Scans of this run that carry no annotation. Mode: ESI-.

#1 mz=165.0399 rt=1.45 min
strong (>30%): 149.0085
medium (5-30%): 165.0399 92.9999 74.9893
weak (<5%): 91.0208 150.0086

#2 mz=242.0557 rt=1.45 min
strong (>30%): 226.0257 224.0285
medium (5-30%): 225.0255
weak (<5%): 91.0207 93.0177 74.9895 92.0202 150.0091 93.0000 242.0595 152.0069 144.8395 94.9967 184.9621 151.0053

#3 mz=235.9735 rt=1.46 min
strong (>30%): 59.0124
medium (5-30%): 208.9494
weak (<5%): 191.9825 60.0158 75.9958 61.0478

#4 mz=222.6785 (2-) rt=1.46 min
strong (>30%): 74.9893 149.0086 206.9966 92.9998 241.0385

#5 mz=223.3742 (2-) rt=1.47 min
strong (>30%): 74.9892 149.0085 92.9999 206.9970 241.0386
medium (5-30%): 59.9657

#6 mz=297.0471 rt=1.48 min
strong (>30%): 297.0471 149.0085 264.9844
medium (5-30%): 281.0158
weak (<5%): 282.9963 119.0969

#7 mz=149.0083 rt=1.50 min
strong (>30%): 149.0084
medium (5-30%): 93.0000 91.0291
weak (<5%): 65.9970 65.0131

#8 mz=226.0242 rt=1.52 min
strong (>30%): 226.0258
weak (<5%): 209.9749 209.9951 93.9993 74.9894 75.9886 92.9999 75.9708

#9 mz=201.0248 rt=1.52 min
strong (>30%): 59.0124
medium (5-30%): 201.0250 159.0140 157.0346

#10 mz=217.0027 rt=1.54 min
strong (>30%): 59.0124 174.9917
medium (5-30%): 217.0024
weak (<5%): 132.9808 137.8194 175.0268

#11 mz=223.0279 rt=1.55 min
strong (>30%): 223.0279
medium (5-30%): 74.9893
weak (<5%): 149.0087 206.9966 92.9997 111.9850

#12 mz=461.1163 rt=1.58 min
strong (>30%): 371.0661 89.0414
medium (5-30%): 281.0154 339.0034 355.0359 282.9938 445.0853
weak (<5%): 128.9036

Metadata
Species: Homo sapiens
MS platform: Thermo Scientific Q Exactive Orbitrap
Time: run-in end (before transplantation)
Method: lipidomics negative mode
Clinical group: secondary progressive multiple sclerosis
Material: cerebrospinal fluid
Treatment: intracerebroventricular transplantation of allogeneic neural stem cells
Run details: time group: REND
Data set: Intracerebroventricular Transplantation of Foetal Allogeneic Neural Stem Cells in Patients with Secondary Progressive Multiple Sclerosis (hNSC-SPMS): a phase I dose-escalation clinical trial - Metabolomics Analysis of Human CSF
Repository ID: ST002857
